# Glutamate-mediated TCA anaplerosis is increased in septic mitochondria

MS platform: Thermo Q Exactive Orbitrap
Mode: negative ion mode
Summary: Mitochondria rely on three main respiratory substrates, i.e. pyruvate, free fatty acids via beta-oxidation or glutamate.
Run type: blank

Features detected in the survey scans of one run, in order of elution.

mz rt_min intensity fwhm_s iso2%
317.093 19.59 5.0e5 26 -
234.976 19.59 1.6e5 39 -
232.976 19.59 1.6e5 31 -
116.929 19.65 7.3e5 208 -
155.002 19.66 1.3e5 131 -
196.026 19.66 1.2e5 10 -
119.035 19.70 2.2e5 16 -
229.070 19.71 1.2e5 81 -
93.035 19.74 7.2e5 19 -
203.039 19.74 2.0e5 13 -
170.083 19.75 1.4e6 21 -
137.025 19.75 9.8e5 18 -
267.047 19.75 2.8e5 86 -
322.128 19.75 2.3e5 10 -
185.044 19.77 1.5e6 120 -
309.094 19.77 1.8e5 120 -
240.125 19.78 3.3e5 16 -
126.093 19.78 1.2e5 19 -
199.059 19.80 1.2e5 66 -
127.077 19.81 4.7e5 15 -
171.067 19.82 6.2e5 14 -
165.020 19.82 1.6e5 17 -
119.035 19.84 2.0e5 8 -
183.028 19.89 1.4e5 102 -
200.072 19.90 2.5e5 28 -
198.057 19.92 2.7e5 45 -
116.973 19.95 1.7e5 82 -
187.109 19.95 1.5e5 136 -
119.035 19.96 2.0e5 5 -
296.185 19.99 4.6e5 107 -
378.188 20.00 1.8e5 93 -
141.020 20.01 1.7e5 11 -
368.243 20.01 1.3e5 112 -
357.313 20.02 2.5e5 31 -
157.012 20.02 2.0e5 98 -
143.992 20.02 1.2e5 78 -
282.208 20.02 1.1e5 22 -
119.035 20.03 2.1e5 4 -
251.052 20.05 1.1e5 124 -
171.028 20.06 2.2e5 119 -
224.130 20.06 1.9e5 94 -
159.106 20.07 1.3e5 15 -
215.185 20.10 5.6e5 147 -
96.960 20.14 2.1e6 56 -
115.921 20.14 1.3e6 144 -
221.140 20.15 7.3e5 75 -
119.035 20.15 2.4e5 8 -
182.119 20.15 1.7e5 45 -
185.082 20.15 1.5e5 21 -
265.166 20.16 1.6e5 59 -
321.229 20.19 4.3e5 79 -
364.952 20.21 1.2e5 82 -
282.949 20.22 2.7e5 113 -
159.106 20.22 1.5e5 7 -
204.133 20.22 1.4e5 77 -
119.035 20.23 2.3e5 8 -
89.025 20.24 1.3e6 227 -
169.087 20.24 5.0e5 33 -
228.198 20.24 3.2e5 134 -
130.944 20.24 2.8e5 133 -
197.096 20.24 2.4e5 58 -
95.952 20.24 1.9e5 86 -
213.075 20.25 1.3e5 22 -
144.103 20.29 9.1e5 62 -
172.098 20.29 7.9e5 107 -
183.103 20.29 5.1e5 16 -
200.946 20.29 4.5e5 106 -
173.130 20.29 2.6e5 157 -
159.100 20.29 1.4e5 22 -
129.092 20.30 1.7e5 35 -
265.106 20.30 1.3e5 11 -
376.308 20.34 1.1e5 56 -
119.035 20.40 1.9e5 3 -
204.031 20.40 1.1e5 15 -
96.960 20.44 2.1e6 73 -
94.030 20.44 1.2e6 137 -
163.004 20.44 2.3e5 9 -
178.964 20.44 1.2e5 89 -
227.091 20.45 9.5e5 120 -
326.159 20.47 2.7e5 13 -
238.109 20.49 1.6e5 13 -
203.129 20.50 1.1e6 92 -
213.075 20.51 1.2e5 5 -
183.114 20.53 1.4e5 18 -
266.213 20.55 1.3e5 18 -
200.166 20.56 1.5e5 157 -
119.035 20.57 2.1e5 11 -
223.062 20.58 1.4e5 12 -
198.114 20.66 1.9e6 13 -
280.117 20.66 1.7e5 11 -
300.219 20.73 4.1e5 15 -
212.093 20.74 1.7e5 15 -
110.976 20.75 2.5e6 166 -
134.047 20.75 1.2e6 199 -
125.097 20.75 7.9e5 31 -
119.035 20.75 3.0e5 2 -
148.953 20.75 2.2e5 95 -
143.108 20.76 1.8e5 44 -
213.075 20.76 1.2e5 8 -
209.080 20.78 2.0e6 12 -
